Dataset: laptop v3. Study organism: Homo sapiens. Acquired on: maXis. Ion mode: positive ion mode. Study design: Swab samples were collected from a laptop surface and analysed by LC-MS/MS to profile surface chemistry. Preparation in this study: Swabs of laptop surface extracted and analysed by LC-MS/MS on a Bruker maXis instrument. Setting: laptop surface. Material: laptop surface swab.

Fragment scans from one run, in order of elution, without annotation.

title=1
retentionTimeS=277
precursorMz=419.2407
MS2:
#1 106.0430|52
#2 107.0466|46
#3 107.0833|46
#4 109.0986|80
#5 126.1022|48
#6 135.0824|51
#7 140.0700|58
#8 146.1018|58
#9 155.1062|56
#10 171.0990|121
#11 172.0999|54
#12 211.0885|68
#13 227.1279|87
#14 233.1151|60
#15 246.1602|72
#16 250.1571|49
#17 263.1645|52
#18 265.1443|83
#19 279.0473|49
#20 286.7429|55
#21 295.1987|77
#22 303.1610|50
#23 304.1519|62
#24 312.9713|47
#25 317.8589|47
#26 361.1931|77
#27 361.2293|99
#28 362.2246|69
#29 369.2264|48
#30 375.2457|82
#31 379.1695|51
#32 401.2544|80
#33 416.2198|52
#34 417.2096|52
#35 417.2555|77
#36 419.2397|1000

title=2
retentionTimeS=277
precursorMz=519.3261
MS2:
#1 109.0663|59
#2 119.0883|109
#3 127.0709|53
#4 172.1181|56
#5 175.1140|71
#6 185.0194|55
#7 211.1414|54
#8 240.9622|53
#9 249.1410|83
#10 252.1412|59
#11 277.1747|59
#12 279.1590|70
#13 297.1591|63
#14 318.2171|59
#15 319.1542|65
#16 333.1672|78
#17 335.1756|87
#18 335.2002|75
#19 348.2283|65
#20 363.2204|82
#21 364.8378|54
#22 377.2248|65
#23 377.2605|57
#24 379.2082|57
#25 401.1748|55
#26 413.1555|54
#27 421.2443|68
#28 437.4337|58
#29 461.2789|77
#30 462.2726|71
#31 499.2673|76
#32 501.3068|74
#33 503.3347|109
#34 517.3092|177
#35 517.3745|66
#36 519.3236|1000

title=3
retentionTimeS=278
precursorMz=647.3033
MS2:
#1 57.9296|107
#2 157.1206|102
#3 163.1256|148
#4 175.0737|127
#5 183.1151|112
#6 184.0473|105
#7 191.1088|168
#8 199.1089|175
#9 246.1075|143
#10 249.1562|104
#11 260.1145|102
#12 281.1811|118
#13 290.1460|125
#14 294.1991|118
#15 306.1845|111
#16 317.1977|141
#17 333.1667|129
#18 333.1915|121
#19 334.2075|132
#20 335.2196|788
#21 336.2207|293
#22 349.2031|109
#23 375.2101|271
#24 401.2338|155
#25 403.2194|120
#26 437.2586|102
#27 445.2420|166
#28 451.2243|109
#29 462.2050|104
#30 531.3314|120
#31 553.3236|118
#32 564.3041|121
#33 631.3409|139
#34 645.3127|157
#35 645.3624|223
#36 647.3078|1000

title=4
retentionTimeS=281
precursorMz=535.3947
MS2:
#1 97.0991|111
#2 105.0684|132
#3 125.0022|190
#4 135.0791|161
#5 142.1819|114
#6 143.0909|150
#7 149.1015|111
#8 163.1097|129
#9 184.0715|710
#10 191.1069|145
#11 192.1077|138
#12 208.1013|140
#13 249.1437|174
#14 251.1311|217
#15 267.1590|150
#16 271.1212|121
#17 294.2090|143
#18 295.2081|168
#19 307.1439|143
#20 309.1745|210
#21 319.1505|121
#22 333.1664|123
#23 335.1886|254
#24 349.1846|114
#25 363.2119|140
#26 365.2085|121
#27 393.2244|138
#28 419.2355|232
#29 433.2174|116
#30 475.3148|114
#31 478.3029|123
#32 515.6279|118
#33 533.2400|116
#34 533.3220|502
#35 533.3740|283
#36 535.3942|1000

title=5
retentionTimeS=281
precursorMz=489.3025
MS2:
#1 78.9890|126
#2 109.1011|141
#3 110.1091|105
#4 123.0837|105
#5 125.0216|147
#6 132.0868|111
#7 133.0966|126
#8 134.1148|105
#9 144.0995|105
#10 145.0638|205
#11 147.1165|113
#12 163.0777|218
#13 169.7913|113
#14 178.0964|117
#15 185.1292|120
#16 199.0878|111
#17 213.1516|182
#18 223.1175|115
#19 229.0625|105
#20 249.1046|111
#21 249.1509|105
#22 253.1626|113
#23 273.1432|113
#24 277.1739|113
#25 288.2063|222
#26 293.0573|109
#27 315.1670|111
#28 349.1775|117
#29 357.6685|128
#30 419.2723|179
#31 424.8824|137
#32 425.3662|111
#33 429.3000|160
#34 444.2687|107
#35 487.3074|130
#36 489.2977|1000

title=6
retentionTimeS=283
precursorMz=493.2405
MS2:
#1 95.0507|55
#2 95.0817|55
#3 99.0447|55
#4 123.0771|64
#5 131.0828|70
#6 147.0897|56
#7 147.1252|64
#8 150.9950|59
#9 153.0900|55
#10 168.0907|55
#11 175.1536|62
#12 183.1149|55
#13 187.0157|58
#14 189.0326|55
#15 193.0543|58
#16 194.1278|55
#17 203.0965|74
#18 226.1706|57
#19 237.1011|59
#20 245.0772|97
#21 245.1101|87
#22 249.1082|115
#23 251.1232|65
#24 260.1577|58
#25 261.1094|84
#26 277.1719|62
#27 298.1479|56
#28 305.1340|70
#29 312.1104|58
#30 321.1398|58
#31 348.1544|55
#32 360.2003|65
#33 369.1503|63
#34 377.1974|88
#35 491.2964|120
#36 493.2380|1000

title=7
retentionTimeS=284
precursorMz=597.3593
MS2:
#1 105.1357|80
#2 107.0833|102
#3 127.1158|83
#4 166.0909|101
#5 171.0999|177
#6 195.1024|93
#7 203.1105|83
#8 208.1125|77
#9 223.1306|76
#10 226.0239|81
#11 228.1003|77
#12 230.0988|80
#13 245.1323|177
#14 267.1202|97
#15 279.1549|81
#16 293.1818|79
#17 307.1905|131
#18 336.1965|87
#19 351.2133|104
#20 353.2254|97
#21 354.2274|151
#22 363.2227|95
#23 373.0649|91
#24 379.2038|138
#25 405.2115|79
#26 409.2506|316
#27 410.2536|101
#28 419.2383|102
#29 427.1724|80
#30 450.3032|81
#31 479.2666|115
#32 497.2410|77
#33 517.4444|88
#34 594.3195|156
#35 595.3547|294
#36 597.3587|1000

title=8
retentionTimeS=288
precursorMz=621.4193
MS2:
#1 136.0796|79
#2 151.1247|82
#3 161.1002|76
#4 181.0973|75
#5 191.1144|75
#6 195.1002|89
#7 203.0695|86
#8 210.1105|108
#9 230.0971|75
#10 235.1733|76
#11 244.2178|77
#12 313.1409|72
#13 325.1867|112
#14 333.1755|76
#15 335.2179|125
#16 335.2631|84
#17 337.2046|76
#18 363.2100|108
#19 388.7201|86
#20 392.2076|75
#21 407.2505|85
#22 419.2480|101
#23 433.2423|82
#24 477.2747|103
#25 503.2969|80
#26 504.3221|73
#27 561.3364|86
#28 561.3724|89
#29 576.3091|96
#30 582.2820|72
#31 601.3760|72
#32 603.3642|72
#33 618.3845|86
#34 619.2878|73
#35 619.3809|474
#36 621.4155|1000

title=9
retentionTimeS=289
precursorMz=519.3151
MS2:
#1 101.0639|47
#2 121.0630|53
#3 122.1111|51
#4 151.1153|45
#5 152.0800|46
#6 157.0975|55
#7 161.0983|112
#8 163.1068|48
#9 169.0932|46
#10 175.1479|74
#11 176.1520|47
#12 183.1166|48
#13 193.8128|49
#14 213.1031|60
#15 263.1234|85
#16 265.1132|48
#17 271.0910|50
#18 277.1740|77
#19 284.1138|48
#20 293.1641|45
#21 315.1012|46
#22 333.1720|72
#23 334.1667|66
#24 335.2108|64
#25 341.2631|46
#26 342.1674|47
#27 363.2144|86
#28 364.2265|61
#29 375.1974|89
#30 377.1896|49
#31 401.2341|53
#32 447.2962|66
#33 503.2908|60
#34 517.3113|172
#35 517.3792|55
#36 519.3166|1000

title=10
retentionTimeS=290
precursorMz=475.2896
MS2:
#1 103.0588|589
#2 105.0690|556
#3 105.9370|589
#4 107.0801|556
#5 109.0624|589
#6 119.0887|967
#7 121.0477|556
#8 135.0450|666
#9 135.1167|589
#10 143.0826|589
#11 145.1033|611
#12 152.1192|578
#13 153.0305|567
#14 155.0666|544
#15 157.0987|666
#16 160.1440|556
#17 165.1244|600
#18 166.0711|656
#19 167.0206|544
#20 187.0626|756
#21 187.1143|578
#22 189.0997|700
#23 211.1570|644
#24 217.0575|589
#25 233.0795|611
#26 263.1225|578
#27 263.1853|589
#28 277.1745|1000
#29 317.1720|644
#30 327.6737|644
#31 335.1925|811
#32 364.2208|666
#33 392.2300|567
#34 411.2480|600
#35 440.3353|589
#36 455.2618|633

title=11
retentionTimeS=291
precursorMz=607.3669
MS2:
#1 126.0579|71
#2 130.0768|77
#3 131.1017|73
#4 165.0882|115
#5 168.0008|73
#6 175.1107|112
#7 183.1003|74
#8 189.0538|73
#9 213.1113|102
#10 219.0802|78
#11 225.1066|82
#12 228.1373|79
#13 240.1178|82
#14 240.1394|73
#15 248.1083|73
#16 249.1434|122
#17 252.0863|73
#18 267.1540|82
#19 301.1017|71
#20 302.0962|123
#21 324.1872|116
#22 328.1434|73
#23 333.2106|99
#24 351.2637|73
#25 373.2095|74
#26 377.2099|75
#27 421.1823|91
#28 422.1598|73
#29 463.2773|81
#30 507.5782|85
#31 518.2512|75
#32 563.3126|78
#33 604.3815|120
#34 605.3994|519
#35 605.4979|89
#36 607.3707|1000

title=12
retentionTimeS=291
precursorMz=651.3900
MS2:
#1 102.0657|87
#2 107.0531|77
#3 127.1251|81
#4 133.1008|162
#5 135.0817|81
#6 149.1002|116
#7 152.1091|80
#8 155.0959|89
#9 208.1046|87
#10 223.1327|80
#11 228.2721|113
#12 267.1140|100
#13 289.8329|107
#14 291.1805|87
#15 305.1908|78
#16 323.2570|84
#17 331.1930|110
#18 332.1806|81
#19 333.1703|80
#20 335.1872|102
#21 335.2537|110
#22 336.1786|89
#23 357.1638|88
#24 363.1771|142
#25 365.1330|94
#26 399.1767|98
#27 433.2128|96
#28 433.2507|103
#29 439.2126|85
#30 463.2865|140
#31 465.2438|88
#32 563.3132|95
#33 648.4049|121
#34 649.3744|186
#35 649.4205|276
#36 651.3871|1000

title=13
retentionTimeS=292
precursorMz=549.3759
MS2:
#1 105.0277|43
#2 119.0818|66
#3 145.1037|85
#4 186.0894|40
#5 191.1038|44
#6 203.1088|41
#7 249.1079|55
#8 267.1550|47
#9 271.1454|42
#10 277.1732|48
#11 279.1610|117
#12 291.1626|61
#13 319.1934|49
#14 346.1771|44
#15 347.2101|74
#16 349.2087|45
#17 350.2077|57
#18 351.2010|51
#19 362.2484|42
#20 378.7942|43
#21 389.2264|56
#22 419.2377|44
#23 431.2776|55
#24 432.2818|44
#25 433.2368|44
#26 433.2905|97
#27 434.2849|84
#28 449.2799|50
#29 460.9697|43
#30 475.3046|67
#31 489.3050|64
#32 491.3344|65
#33 529.2914|45
#34 531.3586|56
#35 547.3544|496
#36 549.3735|1000

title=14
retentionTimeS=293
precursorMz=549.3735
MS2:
#1 100.0444|35
#2 149.0487|32
#3 156.0378|33
#4 187.0761|36
#5 193.1195|93
#6 206.1311|32
#7 217.1236|45
#8 231.1494|34
#9 235.1999|33
#10 241.1996|31
#11 249.1121|36
#12 251.1291|32
#13 261.1889|32
#14 277.1701|56
#15 279.1520|51
#16 289.1822|53
#17 307.1032|50
#18 307.1482|31
#19 337.3163|31
#20 351.2007|43
#21 363.2196|43
#22 405.2230|38
#23 431.2747|44
#24 432.2808|54
#25 433.2901|42
#26 445.2995|35
#27 449.2754|46
#28 451.2704|33
#29 473.2168|36
#30 474.2815|48
#31 491.3360|42
#32 529.3411|57
#33 531.3589|61
#34 546.3422|91
#35 547.3555|399
#36 549.3741|1000

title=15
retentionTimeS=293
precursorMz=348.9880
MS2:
#1 112.0706|270
#2 121.0417|454
#3 158.0663|253
#4 169.0379|253
#5 173.0045|304
#6 174.1011|310
#7 187.1213|299
#8 189.1177|316
#9 189.1615|316
#10 191.0643|258
#11 199.0145|299
#12 201.1606|264
#13 219.0646|339
#14 244.1331|258
#15 251.0912|322
#16 251.1347|282
#17 264.0313|316
#18 268.2615|264
#19 277.0940|293
#20 277.1800|310
#21 278.1873|287
#22 280.2241|316
#23 285.2730|333
#24 291.1570|264
#25 291.2015|293
#26 295.1608|258
#27 303.1882|287
#28 313.2243|270
#29 328.1758|293
#30 333.2198|460
#31 334.2317|293
#32 345.7831|282
#33 346.2197|258
#34 346.3121|287
#35 347.1765|339
#36 347.2128|1000

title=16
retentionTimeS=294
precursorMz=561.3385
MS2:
#1 85.0092|104
#2 119.0860|130
#3 167.0864|104
#4 182.0908|109
#5 229.1644|121
#6 259.1653|125
#7 267.1484|153
#8 291.1196|109
#9 293.2120|130
#10 319.1822|190
#11 319.2210|146
#12 333.1530|121
#13 335.1787|125
#14 345.1947|113
#15 349.1960|113
#16 359.1837|199
#17 361.1927|283
#18 361.2305|162
#19 362.2062|111
#20 363.2386|192
#21 373.2292|115
#22 385.1593|104
#23 393.2167|143
#24 420.2409|162
#25 421.2528|221
#26 445.2451|138
#27 447.2703|234
#28 461.2749|140
#29 463.2815|130
#30 487.2654|123
#31 504.2843|111
#32 505.3068|202
#33 543.3204|148
#34 545.3349|177
#35 559.3184|433
#36 561.3329|1000

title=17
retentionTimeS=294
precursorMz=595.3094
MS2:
#1 109.1022|160
#2 123.0784|229
#3 139.8391|160
#4 149.0982|209
#5 161.0982|174
#6 163.1160|157
#7 193.1173|264
#8 209.0818|201
#9 265.1420|160
#10 267.1487|187
#11 283.1426|160
#12 292.1486|171
#13 305.1605|207
#14 306.2079|160
#15 309.1693|220
#16 320.1849|204
#17 329.2466|157
#18 335.1897|242
#19 353.2234|273
#20 366.1718|179
#21 374.2214|168
#22 377.1870|570
#23 377.2269|209
#24 378.1862|168
#25 381.2939|218
#26 391.2038|273
#27 395.2071|220
#28 407.2074|328
#29 410.2178|198
#30 423.2109|196
#31 435.2082|160
#32 515.3696|179
#33 592.3294|322
#34 592.4183|187
#35 593.3263|1000
#36 595.3094|912

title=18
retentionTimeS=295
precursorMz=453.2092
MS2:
#1 103.0564|59
#2 107.0851|101
#3 109.0268|55
#4 109.0997|58
#5 131.0992|63
#6 139.1140|69
#7 140.0757|62
#8 144.0566|53
#9 145.1014|92
#10 148.8500|62
#11 155.0932|67
#12 159.1134|51
#13 167.1100|58
#14 167.1382|57
#15 173.1411|66
#16 177.0816|58
#17 181.0543|51
#18 187.1218|53
#19 203.0438|65
#20 210.1812|53
#21 219.0946|54
#22 231.1258|83
#23 251.1964|62
#24 257.9413|60
#25 278.1151|63
#26 293.0881|52
#27 298.2270|62
#28 300.1290|59
#29 371.2892|58
#30 377.1167|57
#31 399.1903|67
#32 406.2476|52
#33 435.1541|58
#34 448.7143|54
#35 451.3282|57
#36 453.2103|1000

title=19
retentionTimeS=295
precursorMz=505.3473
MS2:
#1 95.0449|104
#2 98.9793|131
#3 109.0656|151
#4 127.1114|114
#5 131.0877|118
#6 135.0817|112
#7 145.0990|280
#8 147.0746|104
#9 179.1010|116
#10 185.1370|129
#11 197.1298|166
#12 211.0934|116
#13 220.1407|131
#14 231.1107|133
#15 232.1396|112
#16 234.1313|127
#17 235.1003|112
#18 243.1218|110
#19 259.1179|104
#20 260.9810|112
#21 261.1188|106
#22 275.1517|160
#23 277.1756|160
#24 277.2061|104
#25 317.1839|205
#26 336.1786|110
#27 340.1901|110
#28 363.2144|116
#29 397.2103|110
#30 404.2468|116
#31 421.2752|108
#32 444.2396|120
#33 457.2760|112
#34 487.3268|205
#35 503.3276|751
#36 505.3493|1000

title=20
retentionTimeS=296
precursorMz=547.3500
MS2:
#1 113.1027|148
#2 128.1699|148
#3 152.1803|145
#4 157.1085|153
#5 158.0370|145
#6 158.8831|156
#7 173.0827|145
#8 177.0529|161
#9 177.0847|148
#10 193.1200|208
#11 195.1658|145
#12 203.1831|164
#13 215.1250|164
#14 217.0982|169
#15 217.1455|216
#16 227.1271|158
#17 277.1775|200
#18 279.1566|164
#19 291.1537|221
#20 294.2191|255
#21 307.2681|148
#22 350.2116|200
#23 359.2319|182
#24 381.2286|216
#25 389.2316|260
#26 403.2487|158
#27 429.1612|151
#28 431.2751|156
#29 433.2936|179
#30 443.2729|171
#31 449.2861|223
#32 461.2839|190
#33 492.9068|171
#34 503.3538|203
#35 530.3400|171
#36 545.3389|1000

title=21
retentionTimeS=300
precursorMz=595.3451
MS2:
#1 97.1207|73
#2 125.0949|165
#3 135.0769|82
#4 153.0915|84
#5 154.0909|71
#6 171.1049|82
#7 179.1091|104
#8 183.0932|76
#9 211.0950|150
#10 212.1017|80
#11 227.1294|185
#12 245.1417|81
#13 265.1361|133
#14 275.1299|83
#15 303.1177|88
#16 351.1755|71
#17 351.2045|92
#18 352.2196|83
#19 377.1996|140
#20 383.1610|81
#21 387.2365|171
#22 388.2416|115
#23 408.2399|75
#24 409.2170|1000
#25 410.2198|92
#26 421.2243|75
#27 436.2271|74
#28 437.2133|296
#29 438.2121|125
#30 496.2779|129
#31 564.3560|90
#32 579.3439|76
#33 592.3536|91
#34 593.3092|168
#35 593.3717|144
#36 595.3459|638

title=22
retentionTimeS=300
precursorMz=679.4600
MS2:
#1 94.0780|71
#2 105.0720|62
#3 110.0549|60
#4 153.1122|67
#5 163.0741|88
#6 184.0720|249
#7 227.1316|67
#8 233.0739|61
#9 241.0767|61
#10 249.1489|108
#11 276.1361|72
#12 314.1936|70
#13 331.2312|68
#14 334.6600|67
#15 336.1750|73
#16 353.1777|61
#17 361.1823|61
#18 361.2314|85
#19 369.9570|61
#20 391.9529|70
#21 403.2290|67
#22 409.1788|71
#23 422.2716|62
#24 447.1320|61
#25 491.2263|93
#26 493.2434|69
#27 523.8015|82
#28 533.3287|68
#29 539.3086|65
#30 563.2604|61
#31 595.3428|73
#32 605.4025|75
#33 663.3662|68
#34 677.3647|88
#35 677.4148|87
#36 679.4594|1000

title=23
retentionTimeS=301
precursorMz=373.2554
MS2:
#1 268.2637|1000
#2 269.2657|216
#3 270.2677|20
#4 373.2566|235

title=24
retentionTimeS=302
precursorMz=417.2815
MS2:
#1 93.0665|119
#2 100.9938|133
#3 107.0964|127
#4 107.8963|127
#5 119.1002|111
#6 123.0472|218
#7 128.0613|170
#8 130.0610|122
#9 133.0625|127
#10 135.0818|133
#11 147.1159|138
#12 149.0833|138
#13 153.0032|127
#14 170.0977|135
#15 171.1054|117
#16 178.0040|117
#17 178.1500|149
#18 191.1008|111
#19 203.0471|143
#20 203.1037|111
#21 207.0791|117
#22 219.1396|111
#23 231.1142|111
#24 251.0646|111
#25 251.1654|117
#26 267.1142|127
#27 283.0887|167
#28 286.2155|114
#29 319.1766|114
#30 327.1875|114
#31 330.2194|119
#32 338.2717|114
#33 339.1134|117
#34 356.3057|127
#35 403.1341|122
#36 417.2758|1000

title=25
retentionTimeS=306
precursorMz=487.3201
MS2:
#1 105.0724|114
#2 119.0825|83
#3 149.0948|83
#4 153.0099|93
#5 161.1289|100
#6 167.1071|79
#7 185.1245|82
#8 189.0850|88
#9 201.0450|82
#10 201.1522|82
#11 214.0754|96
#12 216.0788|79
#13 219.1707|83
#14 221.1347|83
#15 228.1301|95
#16 233.1582|112
#17 249.7828|91
#18 257.0665|101
#19 263.1339|83
#20 287.1210|120
#21 301.2317|109
#22 305.1616|96
#23 313.1294|93
#24 343.7710|82
#25 351.2140|80
#26 361.8053|88
#27 364.2163|90
#28 394.2703|82
#29 442.6935|79
#30 443.2396|88
#31 445.2749|161
#32 447.2463|82
#33 469.3189|79
#34 471.3069|109
#35 485.2932|164
#36 487.3183|1000

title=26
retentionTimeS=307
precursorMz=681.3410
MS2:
#1 99.0801|138
#2 119.0859|129
#3 125.1000|129
#4 141.0931|189
#5 149.0917|226
#6 158.1063|194
#7 159.0453|134
#8 173.0623|150
#9 175.1122|134
#10 192.0771|127
#11 211.0935|200
#12 227.1234|141
#13 233.1551|136
#14 249.0636|219
#15 251.1469|187
#16 252.1263|134
#17 263.2467|127
#18 267.1221|196
#19 273.1361|129
#20 295.1483|230
#21 335.2178|147
#22 365.1837|198
#23 367.2008|177
#24 367.2314|177
#25 383.2121|138
#26 408.1824|136
#27 409.2277|127
#28 437.2022|189
#29 438.2417|129
#30 443.7524|147
#31 493.2389|237
#32 525.3350|141
#33 678.4335|205
#34 679.3623|242
#35 679.4562|318
#36 681.3459|1000

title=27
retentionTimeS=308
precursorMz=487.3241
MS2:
#1 78.9870|683
#2 105.0728|561
#3 107.0860|671
#4 112.0853|622
#5 117.0248|561
#6 119.0803|598
#7 121.1014|610
#8 133.1078|561
#9 142.0703|659
#10 147.0260|573
#11 151.1095|634
#12 163.1084|585
#13 166.0880|610
#14 180.1720|561
#15 181.0164|561
#16 181.0431|1000
#17 189.1204|622
#18 193.0566|671
#19 195.1177|573
#20 203.1028|659
#21 217.0327|549
#22 227.1607|549
#23 250.1317|549
#24 257.1557|598
#25 262.1026|585
#26 272.1347|610
#27 273.1755|659
#28 279.1852|561
#29 289.1179|683
#30 303.1895|585
#31 353.2337|671
#32 379.1380|671
#33 417.2446|915
#34 461.2977|708
#35 472.3240|671
#36 485.3710|585

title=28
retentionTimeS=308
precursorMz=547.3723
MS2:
#1 93.0564|112
#2 125.0236|106
#3 147.0718|151
#4 153.0951|132
#5 155.8640|114
#6 171.1124|106
#7 183.1468|116
#8 191.0972|151
#9 209.1349|106
#10 212.1362|132
#11 214.1283|106
#12 221.1071|112
#13 227.1245|114
#14 235.1633|135
#15 245.1457|128
#16 277.1436|108
#17 279.1557|176
#18 309.1273|106
#19 309.1564|149
#20 322.1698|132
#21 333.1966|122
#22 337.1876|153
#23 345.2342|116
#24 353.1980|166
#25 363.2156|228
#26 364.2375|124
#27 431.2739|251
#28 435.2608|110
#29 447.2747|207
#30 464.3050|124
#31 487.2654|124
#32 487.3224|110
#33 491.2934|108
#34 527.3225|126
#35 544.3574|162
#36 545.3409|1000

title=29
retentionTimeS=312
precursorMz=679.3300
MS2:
#1 54.0819|135
#2 107.0790|170
#3 144.0236|137
#4 145.1011|135
#5 163.0686|135
#6 175.1166|151
#7 184.0752|267
#8 227.1235|207
#9 249.1477|240
#10 277.2212|144
#11 279.1825|165
#12 297.2020|179
#13 315.1857|186
#14 318.2042|133
#15 319.1865|209
#16 333.2365|170
#17 352.1928|161
#18 361.2008|153
#19 365.2031|140
#20 373.2431|140
#21 375.2539|135
#22 377.2130|179
#23 407.2216|188
#24 415.2294|153
#25 435.2507|142
#26 492.2206|137
#27 493.2396|170
#28 543.3155|153
#29 619.3824|158
#30 644.4026|137
#31 675.3660|158
#32 676.3723|193
#33 676.4589|149
#34 677.3935|312
#35 677.4418|174
#36 679.3360|1000

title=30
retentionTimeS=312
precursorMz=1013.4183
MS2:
#1 143.0706|218
#2 147.0799|181
#3 157.0983|212
#4 167.0719|187
#5 183.0984|240
#6 195.1192|206
#7 197.1209|243
#8 199.1144|224
#9 207.1320|237
#10 223.0937|206
#11 238.1273|209
#12 247.1782|199
#13 253.1422|199
#14 264.1684|230
#15 267.0527|209
#16 273.1606|265
#17 282.2765|184
#18 391.2269|312
#19 392.2270|218
#20 443.2313|218
#21 453.2536|187
#22 477.2797|212
#23 487.2580|230
#24 491.2959|265
#25 529.2967|184
#26 548.3573|218
#27 607.3595|224
#28 714.3141|268
#29 833.3334|218
#30 893.3790|315
#31 894.3953|246
#32 953.3918|365
#33 954.3969|196
#34 1011.5111|218
#35 1011.6003|246
#36 1013.4270|1000

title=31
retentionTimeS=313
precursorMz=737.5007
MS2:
#1 121.0988|101
#2 137.0625|66
#3 151.1125|60
#4 175.0738|59
#5 199.0853|59
#6 209.0838|62
#7 218.1187|72
#8 223.1323|90
#9 264.1614|64
#10 267.1246|96
#11 285.1698|63
#12 286.6930|66
#13 291.1894|86
#14 331.1888|94
#15 333.1947|68
#16 339.2082|76
#17 351.2896|62
#18 360.2535|82
#19 365.1349|63
#20 388.1753|67
#21 393.2400|61
#22 409.1848|79
#23 415.2365|78
#24 419.2332|69
#25 427.2431|60
#26 475.2577|62
#27 489.1871|61
#28 490.2388|76
#29 505.3417|87
#30 519.2914|60
#31 733.4623|66
#32 734.4276|60
#33 734.4674|68
#34 735.3472|151
#35 735.4333|67
#36 737.5023|1000

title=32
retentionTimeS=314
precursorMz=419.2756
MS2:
#1 105.0746|53
#2 107.0859|65
#3 119.0319|70
#4 119.0840|65
#5 120.0935|59
#6 121.1040|59
#7 137.0414|53
#8 139.0693|62
#9 142.0847|53
#10 151.0731|70
#11 157.1005|63
#12 161.1389|57
#13 175.8479|63
#14 181.2308|57
#15 183.1095|67
#16 191.1113|62
#17 203.0748|58
#18 204.1190|69
#19 214.1456|61
#20 229.1317|55
#21 233.1084|56
#22 255.0527|61
#23 260.1495|64
#24 277.0249|56
#25 282.1452|55
#26 299.0412|57
#27 307.0059|57
#28 317.1611|82
#29 328.1188|61
#30 363.2483|58
#31 363.2976|63
#32 395.2310|57
#33 401.2686|99
#34 402.2875|56
#35 417.2618|129
#36 419.2764|1000

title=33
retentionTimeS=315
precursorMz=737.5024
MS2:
#1 119.0874|84
#2 135.0791|95
#3 135.1392|61
#4 145.1037|55
#5 149.0635|56
#6 152.1135|80
#7 165.0884|57
#8 193.1189|89
#9 205.1261|65
#10 219.1480|56
#11 231.1790|59
#12 235.0936|56
#13 245.1384|92
#14 281.1407|75
#15 307.1488|85
#16 391.2444|60
#17 394.2340|86
#18 407.2278|83
#19 425.1734|67
#20 429.2217|58
#21 434.2748|55
#22 459.2083|55
#23 477.2838|86
#24 487.3039|56
#25 489.3109|82
#26 493.3072|73
#27 519.3095|55
#28 520.3391|59
#29 619.3340|57
#30 663.3811|58
#31 733.4318|73
#32 734.3989|65
#33 734.4260|56
#34 735.3593|80
#35 735.4445|108
#36 737.4983|1000

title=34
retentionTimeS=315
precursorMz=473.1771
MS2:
#1 48.9620|126
#2 105.0644|87
#3 114.9477|85
#4 121.0603|87
#5 123.0837|80
#6 148.0915|80
#7 149.0635|78
#8 157.0945|87
#9 165.0444|90
#10 173.0975|87
#11 197.1306|83
#12 199.0289|80
#13 210.9653|75
#14 216.1434|88
#15 217.1532|96
#16 219.1356|83
#17 221.1537|136
#18 226.0568|82
#19 240.1882|83
#20 242.1738|87
#21 245.0664|114
#22 250.1804|167
#23 259.1625|77
#24 259.2042|82
#25 263.0956|83
#26 299.1168|77
#27 302.1716|118
#28 308.2090|85
#29 325.1754|109
#30 337.1233|78
#31 398.8524|77
#32 404.2675|83
#33 417.2318|105
#34 456.2741|101
#35 471.2784|206
#36 473.1738|1000

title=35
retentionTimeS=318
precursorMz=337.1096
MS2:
#1 95.0449|277
#2 105.0345|723
#3 106.0419|479
#4 121.0319|328
#5 124.0785|345
#6 125.0817|261
#7 129.0648|387
#8 147.9803|269
#9 149.0557|445
#10 151.9838|286
#11 156.1549|311
#12 157.0707|328
#13 159.0507|445
#14 160.1812|277
#15 160.9911|664
#16 162.0008|412
#17 163.0046|269
#18 163.1341|471
#19 164.9768|445
#20 165.0088|261
#21 173.1268|378
#22 179.0009|1000
#23 179.9669|429
#24 183.0127|319
#25 184.0013|336
#26 191.1114|437
#27 195.0876|261
#28 198.0316|294
#29 198.1323|387
#30 209.1095|286
#31 232.2365|336
#32 257.1850|277
#33 274.2092|319
#34 324.7957|303
#35 330.9598|261
#36 333.9365|269

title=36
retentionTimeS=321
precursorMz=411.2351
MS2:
#1 103.0550|196
#2 105.0380|143
#3 107.0465|126
#4 107.0858|133
#5 121.0669|156
#6 122.0556|113
#7 123.0484|146
#8 130.0562|111
#9 139.1139|121
#10 159.0786|106
#11 171.1024|141
#12 183.1230|138
#13 189.1017|111
#14 189.1345|106
#15 194.2137|146
#16 211.0973|113
#17 211.1560|131
#18 229.0558|133
#19 233.1495|113
#20 239.1447|118
#21 241.1353|113
#22 242.1333|118
#23 243.2147|106
#24 244.1118|126
#25 245.1506|111
#26 257.1179|126
#27 262.1246|111
#28 264.0965|106
#29 267.0356|108
#30 267.1298|123
#31 349.1680|108
#32 350.1161|113
#33 354.1648|113
#34 385.1913|111
#35 408.2387|106
#36 411.2340|1000

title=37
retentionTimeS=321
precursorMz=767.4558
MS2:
#1 107.0838|84
#2 109.1015|60
#3 125.0969|89
#4 157.1013|81
#5 171.1004|73
#6 184.0782|65
#7 185.1262|50
#8 187.1027|83
#9 199.0990|52
#10 207.1415|51
#11 211.0911|65
#12 217.1503|52
#13 227.1226|83
#14 229.1378|52
#15 250.1385|51
#16 251.1335|84
#17 353.2268|130
#18 354.2277|55
#19 421.2538|59
#20 437.2187|188
#21 439.2701|58
#22 455.2140|59
#23 455.2398|54
#24 457.2400|65
#25 531.3266|62
#26 561.3202|53
#27 579.3511|192
#28 579.4414|76
#29 580.3539|111
#30 581.3589|71
#31 592.7206|52
#32 609.3782|52
#33 749.4390|63
#34 764.4564|68
#35 765.4230|91
#36 767.4603|1000

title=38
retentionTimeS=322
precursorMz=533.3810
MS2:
#1 97.0638|37
#2 131.9109|31
#3 139.0365|32
#4 140.0772|30
#5 160.1257|30
#6 163.1477|30
#7 177.0974|33
#8 191.1067|33
#9 193.1189|47
#10 207.1472|31
#11 226.9098|30
#12 227.1225|66
#13 229.0565|34
#14 229.2010|31
#15 237.1147|46
#16 262.1128|37
#17 315.1388|30
#18 325.1731|32
#19 335.2166|33
#20 361.2349|41
#21 377.2084|37
#22 393.2254|54
#23 406.1851|30
#24 415.2804|47
#25 417.2215|38
#26 417.2726|47
#27 427.2631|30
#28 430.3059|45
#29 444.2935|32
#30 457.7267|31
#31 475.3180|33
#32 493.6650|30
#33 513.3284|31
#34 531.2716|42
#35 531.3588|297
#36 533.3793|1000

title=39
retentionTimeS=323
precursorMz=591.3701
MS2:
#1 107.0817|54
#2 127.0823|53
#3 153.0887|85
#4 168.0624|50
#5 171.0978|60
#6 193.1214|58
#7 206.0783|49
#8 227.1273|107
#9 228.1320|101
#10 229.1589|63
#11 245.1320|81
#12 249.1530|55
#13 275.1204|111
#14 277.1376|73
#15 282.1353|49
#16 315.1872|62
#17 337.1001|55
#18 339.6658|54
#19 351.2222|62
#20 369.8651|57
#21 375.2103|69
#22 387.2547|64
#23 400.2466|55
#24 401.2263|75
#25 402.2252|75
#26 402.2526|52
#27 403.2166|75
#28 417.2224|68
#29 417.2686|71
#30 419.2214|81
#31 437.2212|59
#32 571.3329|53
#33 588.3962|147
#34 589.3451|120
#35 589.3989|167
#36 591.3682|1000

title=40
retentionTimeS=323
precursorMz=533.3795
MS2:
#1 47.0415|41
#2 94.0742|36
#3 99.1318|40
#4 109.1002|37
#5 119.0892|37
#6 121.0647|36
#7 135.0758|55
#8 138.9991|36
#9 154.0944|40
#10 166.0961|55
#11 177.1282|38
#12 181.0516|39
#13 192.1113|36
#14 193.1237|37
#15 195.0987|39
#16 218.1713|36
#17 223.0949|48
#18 234.1343|42
#19 235.1029|39
#20 265.1154|36
#21 270.1315|43
#22 277.1773|55
#23 279.1506|55
#24 290.1135|39
#25 315.1989|37
#26 327.2227|42
#27 335.1436|46
#28 336.2260|42
#29 405.0358|45
#30 447.2763|40
#31 510.3272|44
#32 515.3596|54
#33 516.3763|38
#34 525.3635|37
#35 531.3607|410
#36 533.3802|1000
